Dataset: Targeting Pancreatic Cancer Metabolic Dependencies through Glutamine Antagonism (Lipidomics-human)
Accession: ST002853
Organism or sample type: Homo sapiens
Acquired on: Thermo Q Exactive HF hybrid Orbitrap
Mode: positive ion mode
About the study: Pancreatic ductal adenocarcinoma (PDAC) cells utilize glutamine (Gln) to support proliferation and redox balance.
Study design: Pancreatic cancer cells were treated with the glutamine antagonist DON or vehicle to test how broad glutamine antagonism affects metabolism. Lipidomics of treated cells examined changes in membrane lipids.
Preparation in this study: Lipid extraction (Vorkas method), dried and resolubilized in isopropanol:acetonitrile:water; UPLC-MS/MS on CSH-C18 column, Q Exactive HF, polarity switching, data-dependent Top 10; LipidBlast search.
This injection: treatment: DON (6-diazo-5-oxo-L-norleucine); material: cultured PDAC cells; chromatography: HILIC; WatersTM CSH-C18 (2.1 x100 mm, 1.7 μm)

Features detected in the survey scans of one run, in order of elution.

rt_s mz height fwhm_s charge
443 221.0919 9.1e4 17 -
443 132.4637 6.8e4 15 -
443 219.0976 4.5e4 18 -
443 146.0602 4.3e4 15 -
443 301.1425 3.7e4 15 -
443 456.2041 2.9e4 15 -
443 236.1491 2.7e4 17 -
443 349.0886 2.5e4 17 -
444 126.0776 1.5e5 15 -
444 139.0898 1.4e5 12 -
444 77.7509 1.3e5 10 -
444 77.7516 1.2e5 8 -
444 77.7283 1.2e5 5 -
444 77.7288 1.1e5 9 -
444 370.2330 8.3e4 19 -
444 77.7175 8.3e4 9 -
444 77.7625 8.1e4 6 -
444 121.4250 6.5e4 8 -
444 761.5875 5.4e4 26 -
444 92.1270 5.2e4 8 -
444 213.0939 3.5e4 25 -
444 312.1107 3.2e4 24 -
444 121.5016 3.2e4 12 -
444 364.1387 3.1e4 10 -
444 327.1067 2.9e4 10 -
444 759.5721 2.8e4 17 -
444 236.1242 2.6e4 19 -
445 121.4905 1.7e5 5 -
445 134.1086 1.6e5 15 1
445 121.4466 1.5e5 4 -
445 192.0656 1.5e5 17 -
445 440.1477 1.3e5 37 1
445 139.0890 1.3e5 10 -
445 422.1371 1.1e5 21 1
445 231.0739 9.0e4 13 -
445 173.1286 8.4e4 18 -
445 121.4681 8.2e4 6 -
445 136.0756 7.6e4 19 -
445 121.5125 7.5e4 5 -
445 432.2372 7.3e4 14 1
445 485.8789 6.9e4 14 -
445 77.7168 5.6e4 5 -
445 132.4623 4.8e4 11 -
445 131.7432 4.7e4 21 -
445 486.0580 4.1e4 10 -
445 77.7060 4.1e4 8 -
445 121.4802 4.1e4 10 -
445 485.7069 3.9e4 25 -
445 274.0706 3.7e4 14 -
445 258.9911 2.8e4 12 -
445 135.1016 2.8e4 23 -
445 308.0906 2.7e4 10 -
445 77.7455 2.6e4 42 -
445 285.1782 2.5e4 19 -
447 77.7289 1.2e5 6 -
447 107.9672 1.1e5 14 -
447 77.7629 1.0e5 9 -
447 198.0874 9.1e4 17 -
447 156.0414 8.3e4 8 -
447 121.5136 6.7e4 13 -
447 184.0031 5.6e4 14 -
447 121.4235 5.4e4 4 -
447 347.0916 4.3e4 16 -
447 175.0714 3.8e4 26 -
447 120.0447 3.4e4 17 -
447 733.5557 3.1e4 32 -
447 140.1253 3.0e4 15 -
447 296.0526 2.9e4 14 -
448 121.4475 1.5e5 14 -
448 91.1075 1.4e5 14 -
448 139.1483 1.3e5 18 -
448 77.7516 1.1e5 5 -
448 77.7635 9.1e4 8 -
448 156.1116 8.6e4 19 -
448 210.0794 8.5e4 8 -
448 281.0852 6.5e4 18 -
448 130.0766 5.7e4 21 -
448 121.4780 3.0e4 19 -
448 191.1107 2.7e4 44 -
448 452.1672 2.7e4 16 -
449 121.4923 1.5e5 17 -
449 259.1033 1.2e5 18 -
449 77.7521 1.1e5 14 -
449 139.1493 1.1e5 12 -
449 121.4702 7.9e4 9 -
449 77.7184 7.0e4 8 -
449 430.1853 5.6e4 14 -
449 240.2068 5.6e4 35 -
449 121.4034 3.8e4 51 -
449 143.0397 2.6e4 50 -
449 439.2544 2.6e4 14 -
449 77.7413 2.5e4 9 -
451 77.7532 1.3e5 5 -
451 77.7296 1.1e5 14 -
451 77.7635 8.2e4 17 -
451 121.4273 7.2e4 5 -
451 157.0736 6.9e4 12 -
451 130.0775 5.4e4 15 -
451 276.0681 4.1e4 46 -
451 77.7080 3.5e4 9 -
